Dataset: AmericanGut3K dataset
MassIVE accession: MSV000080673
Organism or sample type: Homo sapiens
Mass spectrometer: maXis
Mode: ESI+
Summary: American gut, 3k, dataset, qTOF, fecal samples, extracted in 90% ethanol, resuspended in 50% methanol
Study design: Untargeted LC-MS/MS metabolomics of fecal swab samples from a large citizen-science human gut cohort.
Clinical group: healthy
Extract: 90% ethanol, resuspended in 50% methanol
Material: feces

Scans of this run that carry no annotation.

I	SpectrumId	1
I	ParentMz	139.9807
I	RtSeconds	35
#peak_mz, abundance
139.979, 1.00
126.966, 0.94
121.965, 0.77
111.966, 0.67
111.116, 0.62
112.036, 0.62
123.020, 0.54
116.963, 0.44
97.969, 0.42

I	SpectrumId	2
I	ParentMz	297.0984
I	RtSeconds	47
#peak_mz, abundance
297.100, 1.00
122.069, 0.56
251.099, 0.13
123.079, 0.09
188.119, 0.08
160.831, 0.08
233.132, 0.07
85.098, 0.07
292.071, 0.06
172.861, 0.06

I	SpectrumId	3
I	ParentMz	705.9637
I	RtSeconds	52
#peak_mz, abundance
644.013, 1.00
602.027, 0.16
84.912, 0.11
639.969, 0.09
362.338, 0.09
86.912, 0.08
581.359, 0.07
589.493, 0.07
591.876, 0.07
643.935, 0.07

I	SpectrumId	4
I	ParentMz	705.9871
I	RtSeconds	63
#peak_mz, abundance
644.012, 1.00
705.986, 0.39
645.011, 0.13
602.032, 0.09
380.843, 0.07
346.870, 0.06
245.933, 0.06
117.067, 0.05
450.974, 0.05
330.947, 0.05

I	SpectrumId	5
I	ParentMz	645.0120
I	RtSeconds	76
#peak_mz, abundance
645.007, 1.00
500.845, 0.13
524.943, 0.13
556.902, 0.12
642.126, 0.11
276.073, 0.10
455.125, 0.10
563.740, 0.09
503.043, 0.08
527.944, 0.08

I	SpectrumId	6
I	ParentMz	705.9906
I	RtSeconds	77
#peak_mz, abundance
644.013, 1.00
424.985, 0.12
84.077, 0.11
535.328, 0.11
561.910, 0.10
309.955, 0.09
603.025, 0.09
310.991, 0.09
697.463, 0.09
456.677, 0.08

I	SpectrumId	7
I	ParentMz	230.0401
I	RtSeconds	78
#peak_mz, abundance
142.999, 1.00
158.998, 0.91
207.946, 0.71
90.941, 0.68
170.021, 0.68
118.942, 0.62

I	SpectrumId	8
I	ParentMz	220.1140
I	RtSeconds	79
#peak_mz, abundance
220.115, 1.00
90.053, 0.42
184.104, 0.15
98.024, 0.10
172.945, 0.09
196.945, 0.09
202.101, 0.09
180.978, 0.08
91.057, 0.07
124.074, 0.07

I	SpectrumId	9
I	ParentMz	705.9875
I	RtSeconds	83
#peak_mz, abundance
644.008, 1.00
705.985, 0.64
645.043, 0.14
367.433, 0.09
294.947, 0.08
607.666, 0.08
569.735, 0.08
646.005, 0.07
332.028, 0.07
398.956, 0.07

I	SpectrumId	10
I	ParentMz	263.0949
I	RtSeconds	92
#peak_mz, abundance
263.093, 1.00
232.077, 0.17
222.068, 0.12
200.098, 0.10
261.137, 0.10
245.088, 0.09
217.039, 0.07
232.930, 0.07
233.090, 0.07
245.124, 0.07

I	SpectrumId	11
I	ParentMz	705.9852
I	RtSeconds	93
#peak_mz, abundance
644.009, 1.00
705.978, 0.30
602.029, 0.14
645.046, 0.14
562.019, 0.13
685.970, 0.12
232.988, 0.07
657.191, 0.07
687.954, 0.07
435.250, 0.07

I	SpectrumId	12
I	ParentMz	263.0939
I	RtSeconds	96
#peak_mz, abundance
263.096, 1.00
232.074, 0.19
223.025, 0.08
241.004, 0.08
190.045, 0.08
192.050, 0.08
217.037, 0.07
222.067, 0.07
248.853, 0.06
126.050, 0.06

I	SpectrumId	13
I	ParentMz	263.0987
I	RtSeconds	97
#peak_mz, abundance
263.095, 1.00
232.077, 0.22
233.080, 0.13
191.047, 0.08
134.997, 0.07
165.036, 0.06
178.985, 0.06
158.996, 0.06
219.213, 0.06
136.072, 0.06

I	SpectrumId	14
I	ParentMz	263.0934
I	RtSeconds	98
#peak_mz, abundance
263.094, 1.00
232.073, 0.24
174.896, 0.09
157.892, 0.08
224.065, 0.08
176.938, 0.08
191.048, 0.07
215.110, 0.07
149.081, 0.07
173.079, 0.07

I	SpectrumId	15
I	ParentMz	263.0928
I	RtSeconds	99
#peak_mz, abundance
263.095, 1.00
232.080, 0.13
245.082, 0.10
199.106, 0.10
190.042, 0.09
116.962, 0.08
191.058, 0.08
223.029, 0.08
212.105, 0.07
200.109, 0.07

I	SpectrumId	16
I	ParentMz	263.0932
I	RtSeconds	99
#peak_mz, abundance
263.096, 1.00
232.075, 0.16
199.098, 0.14
256.879, 0.09
175.031, 0.08
82.943, 0.06
161.094, 0.06
205.113, 0.06
116.022, 0.05
222.071, 0.05

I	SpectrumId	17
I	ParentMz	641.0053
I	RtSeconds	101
#peak_mz, abundance
602.027, 1.00
371.917, 0.84
398.804, 0.73
363.133, 0.71
434.089, 0.63
290.831, 0.57
339.726, 0.55
397.006, 0.51
290.921, 0.49
566.816, 0.49

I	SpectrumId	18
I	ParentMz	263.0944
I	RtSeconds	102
#peak_mz, abundance
263.093, 1.00
232.080, 0.15
199.091, 0.05
231.064, 0.05
122.068, 0.04
155.042, 0.04
196.061, 0.04
235.991, 0.04
173.079, 0.03
178.025, 0.03

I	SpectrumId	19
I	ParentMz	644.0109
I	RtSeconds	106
#peak_mz, abundance
644.008, 1.00
641.003, 0.15
529.099, 0.06
602.020, 0.04
342.955, 0.04
258.992, 0.04
285.069, 0.04
581.924, 0.04
641.482, 0.03
382.296, 0.03

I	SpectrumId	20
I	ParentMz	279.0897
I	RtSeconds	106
#peak_mz, abundance
279.088, 1.00
251.095, 0.25
187.100, 0.08
193.046, 0.06
210.064, 0.05
164.996, 0.05
207.055, 0.04
97.991, 0.04
148.974, 0.04
233.989, 0.04

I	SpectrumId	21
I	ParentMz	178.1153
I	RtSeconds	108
#peak_mz, abundance
119.047, 1.00
153.966, 0.35
164.003, 0.28
117.052, 0.25
139.081, 0.15

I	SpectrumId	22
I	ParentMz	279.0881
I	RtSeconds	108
#peak_mz, abundance
279.089, 1.00
251.095, 0.13
210.069, 0.10
220.073, 0.06
165.073, 0.04
219.064, 0.04
221.081, 0.04
183.058, 0.04
179.046, 0.04
192.055, 0.04

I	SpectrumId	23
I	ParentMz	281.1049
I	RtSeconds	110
#peak_mz, abundance
281.103, 1.00
123.077, 0.44
279.089, 0.09
124.083, 0.08
122.071, 0.08
165.077, 0.08
253.090, 0.07
248.077, 0.05
146.044, 0.04
200.169, 0.04

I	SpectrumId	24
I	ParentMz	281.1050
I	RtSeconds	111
#peak_mz, abundance
281.103, 1.00
123.077, 0.26
279.091, 0.14
177.104, 0.07
165.074, 0.07
142.963, 0.04
229.054, 0.04
124.082, 0.04
97.103, 0.04
150.060, 0.03

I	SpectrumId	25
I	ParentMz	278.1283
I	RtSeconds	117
#peak_mz, abundance
259.114, 1.00
231.066, 0.16
276.120, 0.15
251.039, 0.13
232.107, 0.11
217.070, 0.10
121.102, 0.10
193.063, 0.09
233.068, 0.09
241.090, 0.09

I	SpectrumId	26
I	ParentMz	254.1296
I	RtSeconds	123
#peak_mz, abundance
239.148, 1.00
103.037, 0.45
133.085, 0.45
207.121, 0.23
89.058, 0.22
121.085, 0.12
151.095, 0.11
87.042, 0.08
235.116, 0.07
107.066, 0.07

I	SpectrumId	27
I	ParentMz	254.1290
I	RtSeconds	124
#peak_mz, abundance
239.148, 1.00
133.085, 0.52
89.057, 0.44
103.036, 0.26
121.085, 0.26
131.068, 0.23
207.120, 0.21
177.112, 0.16
235.120, 0.11
119.069, 0.08

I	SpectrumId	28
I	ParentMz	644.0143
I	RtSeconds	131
#peak_mz, abundance
644.008, 1.00
641.003, 0.30
602.028, 0.16
226.914, 0.11
433.443, 0.09
336.178, 0.09
424.957, 0.09
419.468, 0.08
598.163, 0.08
596.474, 0.08

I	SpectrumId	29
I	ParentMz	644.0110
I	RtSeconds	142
#peak_mz, abundance
644.010, 1.00
602.012, 0.14
579.336, 0.07
582.008, 0.07
562.009, 0.07
350.998, 0.06
640.992, 0.06
291.044, 0.06
589.973, 0.06
602.583, 0.06

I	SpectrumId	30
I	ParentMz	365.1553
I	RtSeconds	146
#peak_mz, abundance
365.157, 1.00
363.160, 0.63
137.040, 0.04
299.189, 0.03
215.142, 0.02
241.086, 0.02
312.085, 0.02
319.131, 0.02
303.181, 0.02
207.054, 0.02

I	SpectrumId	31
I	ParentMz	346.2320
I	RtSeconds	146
#peak_mz, abundance
327.200, 1.00
89.058, 0.47
133.085, 0.45
328.203, 0.33
177.111, 0.21
329.203, 0.06
344.225, 0.06
221.136, 0.04
283.173, 0.04
134.088, 0.04

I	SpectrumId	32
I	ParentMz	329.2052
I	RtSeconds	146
#peak_mz, abundance
89.058, 1.00
327.199, 0.99
133.085, 0.99
177.111, 0.41
239.150, 0.08
283.177, 0.07
221.136, 0.07
134.089, 0.07
195.120, 0.07
90.060, 0.05

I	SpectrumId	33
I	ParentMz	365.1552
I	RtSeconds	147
#peak_mz, abundance
363.161, 1.00
365.157, 0.31
305.154, 0.08

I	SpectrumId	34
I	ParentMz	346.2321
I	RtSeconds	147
#peak_mz, abundance
327.200, 1.00
89.058, 0.42
133.084, 0.42
328.204, 0.28
177.111, 0.17
344.226, 0.07
221.137, 0.05
134.088, 0.04
239.148, 0.04
90.061, 0.04

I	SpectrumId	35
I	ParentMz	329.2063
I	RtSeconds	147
#peak_mz, abundance
133.085, 1.00
327.199, 0.99
89.059, 0.86
177.110, 0.34
221.137, 0.12
239.149, 0.10
283.171, 0.09
134.089, 0.09
90.061, 0.07
178.113, 0.05

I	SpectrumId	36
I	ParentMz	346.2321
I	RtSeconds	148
#peak_mz, abundance
327.200, 1.00
133.084, 0.51
89.059, 0.43
328.202, 0.26
177.109, 0.22
221.134, 0.07
344.226, 0.06
329.205, 0.05
283.172, 0.05
134.088, 0.04

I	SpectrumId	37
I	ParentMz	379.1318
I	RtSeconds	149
#peak_mz, abundance
379.133, 1.00
377.140, 1.00
319.134, 0.20
163.026, 0.15
207.052, 0.09
321.121, 0.07
113.964, 0.07
145.016, 0.06
160.025, 0.06
322.142, 0.06

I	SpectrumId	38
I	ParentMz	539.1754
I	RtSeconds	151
#peak_mz, abundance
539.176, 1.00
414.976, 0.16
537.201, 0.11
433.255, 0.10
478.200, 0.10
89.056, 0.09
439.246, 0.08
523.280, 0.08
354.265, 0.07
437.309, 0.07

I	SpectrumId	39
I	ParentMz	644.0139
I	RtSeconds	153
#peak_mz, abundance
644.011, 1.00
641.002, 0.17
602.009, 0.15
641.518, 0.14
512.880, 0.12
198.081, 0.10
324.897, 0.09
440.718, 0.09
433.817, 0.09
301.076, 0.08

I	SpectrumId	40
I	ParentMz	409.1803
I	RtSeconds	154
#peak_mz, abundance
409.182, 1.00
407.188, 0.95
363.156, 0.05
243.117, 0.04
225.844, 0.04
239.190, 0.04
386.918, 0.03

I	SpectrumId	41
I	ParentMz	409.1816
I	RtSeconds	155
#peak_mz, abundance
409.183, 1.00
407.187, 0.64
157.122, 0.03
349.173, 0.02
187.146, 0.02
136.928, 0.02
235.139, 0.02
365.149, 0.02

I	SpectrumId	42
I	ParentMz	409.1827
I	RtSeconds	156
#peak_mz, abundance
407.188, 1.00
409.185, 0.27
349.182, 0.13

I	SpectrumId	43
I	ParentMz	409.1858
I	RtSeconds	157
#peak_mz, abundance
407.188, 1.00
349.183, 0.11
409.186, 0.08

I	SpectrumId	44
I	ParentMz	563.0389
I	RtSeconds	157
#peak_mz, abundance
293.011, 1.00
294.012, 0.15
481.264, 0.12
295.011, 0.10
311.025, 0.07
272.029, 0.04
250.006, 0.03

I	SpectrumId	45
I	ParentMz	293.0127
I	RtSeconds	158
#peak_mz, abundance
293.010, 1.00
188.093, 0.10
160.016, 0.07
279.724, 0.05
158.110, 0.05

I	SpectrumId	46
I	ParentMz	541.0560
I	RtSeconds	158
#peak_mz, abundance
271.030, 1.00
156.010, 0.37
272.035, 0.10
273.026, 0.09
157.013, 0.03
108.042, 0.03

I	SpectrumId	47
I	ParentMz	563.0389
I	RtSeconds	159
#peak_mz, abundance
293.014, 1.00
294.016, 0.20
481.260, 0.15
295.010, 0.12
311.025, 0.10
482.250, 0.07
487.996, 0.04
271.028, 0.04
437.399, 0.04
184.166, 0.03

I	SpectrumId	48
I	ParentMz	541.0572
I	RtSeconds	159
#peak_mz, abundance
271.030, 1.00
156.009, 0.51
272.031, 0.14
273.027, 0.09
108.046, 0.04
116.024, 0.03

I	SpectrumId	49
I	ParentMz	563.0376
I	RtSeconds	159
#peak_mz, abundance
293.012, 1.00
481.264, 0.15
295.007, 0.12
294.005, 0.10
481.236, 0.07
549.269, 0.06
129.068, 0.06
363.007, 0.06
311.026, 0.05
427.724, 0.05

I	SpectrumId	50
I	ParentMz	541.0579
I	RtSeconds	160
#peak_mz, abundance
271.030, 1.00
156.009, 0.47
272.031, 0.23
273.029, 0.14
288.066, 0.08
89.052, 0.06
157.013, 0.06
241.047, 0.06
415.199, 0.06
141.019, 0.06

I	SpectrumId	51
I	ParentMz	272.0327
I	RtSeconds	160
#peak_mz, abundance
156.010, 1.00
108.043, 0.16
92.049, 0.08
157.013, 0.06
158.006, 0.05
272.033, 0.05
116.026, 0.04

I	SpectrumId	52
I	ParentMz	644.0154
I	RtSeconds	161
#peak_mz, abundance
644.013, 1.00
556.066, 0.11
357.963, 0.10
387.014, 0.09
602.022, 0.09
433.088, 0.09
641.232, 0.09
495.021, 0.08
383.030, 0.08
498.005, 0.08

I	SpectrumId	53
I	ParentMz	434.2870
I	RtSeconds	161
#peak_mz, abundance
415.254, 1.00
133.084, 0.41
89.058, 0.40
432.280, 0.37
177.111, 0.24
416.258, 0.23
417.261, 0.07
221.134, 0.04
90.062, 0.04

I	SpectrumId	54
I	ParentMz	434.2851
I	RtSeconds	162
#peak_mz, abundance
415.252, 1.00
133.084, 0.34
432.279, 0.31
89.059, 0.29
416.256, 0.22
177.111, 0.20
221.137, 0.07
417.258, 0.06
371.228, 0.04

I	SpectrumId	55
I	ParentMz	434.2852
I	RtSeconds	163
#peak_mz, abundance
415.253, 1.00
432.279, 0.34
133.085, 0.32
89.058, 0.32
416.256, 0.24
177.110, 0.20
417.260, 0.06
221.136, 0.06
371.224, 0.04
265.163, 0.03

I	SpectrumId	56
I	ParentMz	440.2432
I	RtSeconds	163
#peak_mz, abundance
438.238, 1.00
437.235, 0.72

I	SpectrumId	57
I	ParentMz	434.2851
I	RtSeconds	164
#peak_mz, abundance
415.253, 1.00
133.085, 0.36
432.279, 0.32
89.059, 0.30
416.256, 0.25
177.111, 0.20
221.136, 0.07
417.259, 0.05
327.199, 0.03

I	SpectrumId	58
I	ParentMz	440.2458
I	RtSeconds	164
#peak_mz, abundance
438.238, 1.00
437.235, 0.77
440.244, 0.04

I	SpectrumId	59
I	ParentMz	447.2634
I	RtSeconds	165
#peak_mz, abundance
429.233, 1.00
103.038, 0.30
133.085, 0.28
430.234, 0.27
89.058, 0.19
177.111, 0.12
447.261, 0.10
235.116, 0.09
393.209, 0.08
191.089, 0.07

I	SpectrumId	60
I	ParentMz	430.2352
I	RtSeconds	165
#peak_mz, abundance
415.253, 1.00
89.058, 0.42
133.085, 0.39
177.110, 0.21
416.255, 0.11
103.038, 0.11
221.137, 0.05
87.043, 0.04
265.164, 0.04
131.069, 0.03

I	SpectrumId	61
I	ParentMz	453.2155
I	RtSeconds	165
#peak_mz, abundance
451.214, 1.00
393.209, 0.14
453.213, 0.08
394.210, 0.03

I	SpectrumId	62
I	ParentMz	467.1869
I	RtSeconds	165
#peak_mz, abundance
465.193, 1.00
467.189, 0.39
407.193, 0.08
195.940, 0.08
322.072, 0.06
301.125, 0.06
338.853, 0.05
123.072, 0.05
337.206, 0.05
458.318, 0.05

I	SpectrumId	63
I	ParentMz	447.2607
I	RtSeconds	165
#peak_mz, abundance
429.231, 1.00
103.038, 0.24
430.237, 0.24
133.085, 0.21
177.110, 0.16
89.058, 0.13
447.263, 0.13
235.116, 0.10
191.090, 0.09
393.211, 0.07

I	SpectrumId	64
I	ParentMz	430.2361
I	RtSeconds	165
#peak_mz, abundance
415.253, 1.00
133.084, 0.70
89.059, 0.48
103.037, 0.30
177.112, 0.22
416.251, 0.15
235.115, 0.10
87.042, 0.08
191.091, 0.06
265.156, 0.04

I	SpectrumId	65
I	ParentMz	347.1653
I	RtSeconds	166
#peak_mz, abundance
347.166, 1.00
345.151, 0.17
101.134, 0.12
99.021, 0.09
220.913, 0.09
174.128, 0.08
219.914, 0.08
227.111, 0.07
257.088, 0.06
130.082, 0.05

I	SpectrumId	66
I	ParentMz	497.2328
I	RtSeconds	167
#peak_mz, abundance
497.238, 1.00
495.240, 0.50
393.210, 0.03
180.098, 0.03
363.139, 0.03
400.016, 0.03
280.328, 0.03
462.210, 0.02
290.078, 0.02
363.168, 0.02

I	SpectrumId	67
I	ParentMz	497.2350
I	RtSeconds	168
#peak_mz, abundance
497.236, 1.00
495.242, 0.42
305.160, 0.03
457.955, 0.02
451.220, 0.02
299.076, 0.02
204.085, 0.02
221.047, 0.01
461.270, 0.01

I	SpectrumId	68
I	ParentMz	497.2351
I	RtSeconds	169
#peak_mz, abundance
495.241, 1.00
497.236, 0.37
437.233, 0.09

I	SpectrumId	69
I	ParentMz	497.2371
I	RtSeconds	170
#peak_mz, abundance
495.241, 1.00
497.238, 0.16
437.236, 0.11

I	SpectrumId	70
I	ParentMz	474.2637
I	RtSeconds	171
#peak_mz, abundance
459.279, 1.00
89.059, 0.44
133.085, 0.44
177.110, 0.22
460.284, 0.13
103.038, 0.08
221.135, 0.06
265.162, 0.04
415.251, 0.04
147.066, 0.04

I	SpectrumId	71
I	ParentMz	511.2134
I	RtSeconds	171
#peak_mz, abundance
509.219, 1.00
511.215, 0.44
451.219, 0.14
420.965, 0.06
233.022, 0.05
462.772, 0.05
508.783, 0.05
214.909, 0.04
432.155, 0.04
98.033, 0.04

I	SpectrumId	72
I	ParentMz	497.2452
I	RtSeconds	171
#peak_mz, abundance
495.240, 1.00
437.233, 0.15
497.241, 0.08

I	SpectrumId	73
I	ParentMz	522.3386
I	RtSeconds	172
#peak_mz, abundance
503.306, 1.00
520.332, 0.98
133.084, 0.42
89.058, 0.32
504.309, 0.23
177.111, 0.20
522.338, 0.07
221.137, 0.07
505.312, 0.05
265.163, 0.04

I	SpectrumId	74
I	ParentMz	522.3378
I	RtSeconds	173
#peak_mz, abundance
503.306, 1.00
520.332, 0.97
133.084, 0.40
89.059, 0.35
504.309, 0.23
177.111, 0.21
522.336, 0.06
221.136, 0.06
505.311, 0.05
265.163, 0.04

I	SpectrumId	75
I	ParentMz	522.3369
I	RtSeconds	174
#peak_mz, abundance
520.333, 1.00
503.305, 0.97
133.084, 0.36
89.058, 0.33
504.310, 0.21
177.111, 0.19
221.137, 0.07
505.313, 0.06
522.337, 0.05
265.163, 0.04

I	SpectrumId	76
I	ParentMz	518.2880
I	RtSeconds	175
#peak_mz, abundance
503.305, 1.00
133.084, 0.51
89.059, 0.43
177.111, 0.19
504.309, 0.16
221.136, 0.07
309.189, 0.04
103.036, 0.04
131.069, 0.04

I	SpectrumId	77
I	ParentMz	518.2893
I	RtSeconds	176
#peak_mz, abundance
503.306, 1.00
133.085, 0.44
89.059, 0.43
177.110, 0.23
504.304, 0.18
103.036, 0.12
221.136, 0.08
134.088, 0.06
87.044, 0.04
415.249, 0.04

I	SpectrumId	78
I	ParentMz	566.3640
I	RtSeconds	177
#peak_mz, abundance
564.360, 1.00
547.333, 0.59
89.058, 0.38
133.084, 0.36
548.337, 0.17
177.112, 0.12
566.362, 0.05
549.338, 0.03
134.087, 0.03

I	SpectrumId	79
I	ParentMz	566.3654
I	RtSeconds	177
#peak_mz, abundance
564.358, 1.00
547.332, 0.59
133.084, 0.28
89.059, 0.25
548.335, 0.16
177.111, 0.13
566.365, 0.05
221.138, 0.04
549.337, 0.03

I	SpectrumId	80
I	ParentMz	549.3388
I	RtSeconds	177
#peak_mz, abundance
547.332, 1.00
133.085, 0.89
89.059, 0.77
177.111, 0.50
221.137, 0.19
265.165, 0.09
309.191, 0.08
87.043, 0.07
134.086, 0.06
549.338, 0.06

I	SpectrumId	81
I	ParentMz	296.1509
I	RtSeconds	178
#peak_mz, abundance
296.149, 1.00
294.149, 0.24
272.139, 0.08
233.069, 0.08
120.046, 0.08
255.074, 0.07
80.054, 0.07
174.070, 0.07
279.179, 0.07
129.049, 0.06

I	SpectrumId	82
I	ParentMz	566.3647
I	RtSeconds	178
#peak_mz, abundance
564.359, 1.00
547.332, 0.63
133.085, 0.25
89.058, 0.24
548.336, 0.14
177.111, 0.12
566.365, 0.05
221.137, 0.04
549.337, 0.04

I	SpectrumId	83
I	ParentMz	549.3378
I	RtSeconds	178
#peak_mz, abundance
547.332, 1.00
133.084, 0.91
89.058, 0.81
177.111, 0.49
221.136, 0.15
265.165, 0.09
131.069, 0.08
549.342, 0.07
87.043, 0.07
503.306, 0.07

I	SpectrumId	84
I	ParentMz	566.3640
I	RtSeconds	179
#peak_mz, abundance
564.358, 1.00
547.332, 0.62
133.084, 0.36
89.058, 0.32
177.110, 0.18
548.335, 0.17
566.363, 0.06
221.137, 0.05
87.043, 0.04
549.338, 0.03

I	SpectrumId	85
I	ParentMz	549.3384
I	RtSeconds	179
#peak_mz, abundance
547.331, 1.00
133.084, 0.71
89.058, 0.62
177.111, 0.43
221.137, 0.13
265.164, 0.09
87.043, 0.09
134.088, 0.09
309.189, 0.07
503.305, 0.07

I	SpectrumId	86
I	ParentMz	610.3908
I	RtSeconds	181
#peak_mz, abundance
608.385, 1.00
591.359, 0.48
133.084, 0.37
89.058, 0.33
592.363, 0.12
177.111, 0.10
610.387, 0.06

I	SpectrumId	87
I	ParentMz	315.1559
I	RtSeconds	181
#peak_mz, abundance
315.155, 1.00
271.128, 0.18
89.058, 0.12
251.078, 0.11
166.089, 0.09
277.097, 0.07
207.054, 0.07
133.082, 0.06
144.077, 0.06
205.090, 0.06

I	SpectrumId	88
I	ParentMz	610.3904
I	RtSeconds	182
#peak_mz, abundance
608.384, 1.00
591.358, 0.44
133.084, 0.23
89.058, 0.21
592.361, 0.12
177.110, 0.10
610.391, 0.06

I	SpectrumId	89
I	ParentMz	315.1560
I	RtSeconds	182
#peak_mz, abundance
315.156, 1.00
133.083, 0.13
293.143, 0.10
207.052, 0.08
163.027, 0.05
188.102, 0.05
277.097, 0.05
166.090, 0.05
210.114, 0.05
233.068, 0.05

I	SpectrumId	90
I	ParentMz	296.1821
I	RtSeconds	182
#peak_mz, abundance
133.085, 1.00
89.058, 0.78
80.053, 0.39
102.065, 0.37
199.124, 0.27
146.093, 0.17
177.110, 0.16
87.048, 0.16
155.100, 0.16
168.105, 0.15

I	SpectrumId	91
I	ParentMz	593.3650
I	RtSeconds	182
#peak_mz, abundance
591.358, 1.00
133.084, 0.73
89.058, 0.58
177.110, 0.45
221.137, 0.17
87.043, 0.11
265.161, 0.10
134.087, 0.08
547.335, 0.07
593.365, 0.07

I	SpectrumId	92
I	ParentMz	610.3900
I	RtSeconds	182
#peak_mz, abundance
608.385, 1.00
591.358, 0.43
133.085, 0.23
89.058, 0.22
592.363, 0.10
177.111, 0.09
610.389, 0.07

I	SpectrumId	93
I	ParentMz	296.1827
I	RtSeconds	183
#peak_mz, abundance
89.059, 1.00
133.084, 0.62
102.066, 0.30
124.080, 0.21
80.052, 0.15
177.108, 0.12
155.100, 0.12
146.092, 0.11
111.073, 0.10
296.185, 0.06

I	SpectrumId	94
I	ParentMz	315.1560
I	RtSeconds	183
#peak_mz, abundance
315.154, 1.00
166.089, 0.13
293.145, 0.13
89.058, 0.10
251.081, 0.10
271.134, 0.10
207.056, 0.10
144.075, 0.07
196.086, 0.07
233.069, 0.06

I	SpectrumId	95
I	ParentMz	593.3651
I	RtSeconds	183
#peak_mz, abundance
591.358, 1.00
133.084, 0.78
89.058, 0.70
177.111, 0.44
221.137, 0.12
309.190, 0.10
353.214, 0.09
87.043, 0.08
265.165, 0.07
134.087, 0.05

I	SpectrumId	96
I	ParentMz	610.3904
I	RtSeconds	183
#peak_mz, abundance
608.385, 1.00
591.359, 0.46
133.085, 0.36
89.059, 0.30
592.362, 0.12
177.111, 0.11
610.387, 0.06
87.042, 0.04
593.363, 0.03

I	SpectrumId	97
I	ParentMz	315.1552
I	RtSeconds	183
#peak_mz, abundance
315.155, 1.00
293.140, 0.24
271.132, 0.18
207.053, 0.15
196.084, 0.11
133.083, 0.09
161.065, 0.08
233.065, 0.08
210.118, 0.07
251.081, 0.07

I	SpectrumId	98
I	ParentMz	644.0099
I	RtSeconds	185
#peak_mz, abundance
641.294, 1.00
644.009, 0.48
642.298, 0.31
322.024, 0.25
641.516, 0.23
581.349, 0.21
287.155, 0.21
327.206, 0.21
209.012, 0.20
218.907, 0.19

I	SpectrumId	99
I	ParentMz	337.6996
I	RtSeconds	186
#peak_mz, abundance
89.058, 1.00
133.086, 0.98
166.090, 0.83
233.070, 0.70
144.075, 0.69
210.116, 0.54
315.155, 0.49
251.082, 0.29
240.108, 0.28
177.112, 0.27

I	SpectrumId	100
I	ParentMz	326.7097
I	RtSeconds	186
#peak_mz, abundance
89.059, 1.00
182.079, 0.86
164.067, 0.74
133.084, 0.67
102.066, 0.48
136.075, 0.47
177.111, 0.35
221.140, 0.34
155.101, 0.25
111.072, 0.19

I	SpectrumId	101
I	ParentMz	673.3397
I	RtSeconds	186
#peak_mz, abundance
673.343, 1.00
671.342, 0.31
347.159, 0.06
437.863, 0.05
348.174, 0.05
229.117, 0.04
252.872, 0.04
336.084, 0.03
353.139, 0.03
591.023, 0.03

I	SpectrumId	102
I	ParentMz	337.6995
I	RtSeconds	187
#peak_mz, abundance
89.058, 1.00
144.077, 0.77
133.086, 0.69
251.076, 0.57
177.111, 0.53
188.108, 0.49
166.087, 0.39
207.052, 0.31
315.154, 0.22
233.069, 0.21

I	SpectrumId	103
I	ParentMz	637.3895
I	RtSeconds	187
#peak_mz, abundance
635.384, 1.00
89.058, 0.64
133.085, 0.64
177.111, 0.38
265.163, 0.11
221.136, 0.10
309.189, 0.07
175.093, 0.07
591.363, 0.06
134.090, 0.06

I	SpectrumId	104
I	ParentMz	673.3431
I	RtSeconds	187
#peak_mz, abundance
671.347, 1.00
673.343, 0.71
613.334, 0.08
671.274, 0.04

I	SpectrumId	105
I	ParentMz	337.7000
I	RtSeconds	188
#peak_mz, abundance
89.058, 1.00
188.103, 0.78
144.077, 0.66
277.099, 0.61
166.087, 0.45
133.087, 0.42
329.183, 0.36
315.151, 0.32
210.113, 0.25
218.096, 0.25

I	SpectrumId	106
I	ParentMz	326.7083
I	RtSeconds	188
#peak_mz, abundance
182.078, 1.00
164.071, 0.81
89.058, 0.66
133.085, 0.54
165.072, 0.25
177.109, 0.25
102.065, 0.19
87.050, 0.14
190.120, 0.14
178.117, 0.13

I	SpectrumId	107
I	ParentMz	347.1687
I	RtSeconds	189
#peak_mz, abundance
347.165, 1.00
89.058, 0.52
133.081, 0.22
227.196, 0.13
146.094, 0.12
154.048, 0.11
268.041, 0.10
294.899, 0.09
177.109, 0.09
80.053, 0.08

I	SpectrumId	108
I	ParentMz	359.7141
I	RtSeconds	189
#peak_mz, abundance
89.059, 1.00
351.198, 0.50
166.088, 0.44
133.084, 0.37
188.102, 0.36
232.128, 0.33
144.075, 0.26
210.116, 0.24
177.110, 0.21
337.166, 0.19

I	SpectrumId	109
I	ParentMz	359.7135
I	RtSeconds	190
#peak_mz, abundance
89.058, 1.00
133.084, 0.81
144.077, 0.66
188.101, 0.48
166.089, 0.41
177.110, 0.33
351.198, 0.30
351.698, 0.20
210.116, 0.20
221.138, 0.20

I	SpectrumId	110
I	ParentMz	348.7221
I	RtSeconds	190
#peak_mz, abundance
89.058, 1.00
133.084, 0.80
177.114, 0.55
221.138, 0.21
155.100, 0.20
102.067, 0.15
144.077, 0.12
347.181, 0.11
340.202, 0.10
222.142, 0.09

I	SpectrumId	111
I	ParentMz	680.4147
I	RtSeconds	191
#peak_mz, abundance
133.085, 1.00
89.058, 0.70
680.422, 0.39
177.111, 0.30
353.218, 0.20
87.045, 0.15
265.165, 0.14
221.136, 0.11
327.198, 0.07
442.267, 0.07

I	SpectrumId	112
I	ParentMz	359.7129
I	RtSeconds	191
#peak_mz, abundance
89.059, 1.00
166.088, 0.56
188.103, 0.55
133.084, 0.49
351.200, 0.45
144.075, 0.42
210.116, 0.25
254.143, 0.21
337.171, 0.19
177.110, 0.17

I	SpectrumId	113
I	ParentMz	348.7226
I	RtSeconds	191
#peak_mz, abundance
89.059, 1.00
133.085, 0.53
177.110, 0.36
155.098, 0.18
221.139, 0.18
102.066, 0.13
340.201, 0.11
166.090, 0.10
347.179, 0.09
80.053, 0.08

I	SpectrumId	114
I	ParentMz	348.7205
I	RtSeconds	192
#peak_mz, abundance
89.058, 1.00
133.087, 0.76
177.110, 0.43
347.176, 0.27
80.055, 0.22
199.123, 0.18
102.069, 0.17
144.075, 0.15
221.133, 0.13
340.938, 0.12

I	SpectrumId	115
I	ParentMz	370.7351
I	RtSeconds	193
#peak_mz, abundance
89.060, 1.00
133.083, 0.89
177.112, 0.31
221.141, 0.23
369.187, 0.22
155.097, 0.21
199.122, 0.17
168.104, 0.14
87.042, 0.14
80.057, 0.11

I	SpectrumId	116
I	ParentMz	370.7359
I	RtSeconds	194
#peak_mz, abundance
89.058, 1.00
133.085, 0.92
177.111, 0.71
199.126, 0.33
155.098, 0.26
102.066, 0.24
362.223, 0.18
221.139, 0.17
144.077, 0.16
124.078, 0.14

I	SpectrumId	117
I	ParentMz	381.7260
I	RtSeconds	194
#peak_mz, abundance
89.058, 1.00
373.212, 0.74
210.117, 0.57
133.084, 0.52
166.092, 0.48
188.102, 0.44
177.110, 0.39
144.076, 0.26
221.138, 0.23
373.709, 0.19

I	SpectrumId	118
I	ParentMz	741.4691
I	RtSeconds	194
#peak_mz, abundance
741.467, 1.00
133.084, 0.74
89.058, 0.67
177.110, 0.46
723.433, 0.41
87.042, 0.19
724.445, 0.15
134.090, 0.10
131.070, 0.07
265.166, 0.07
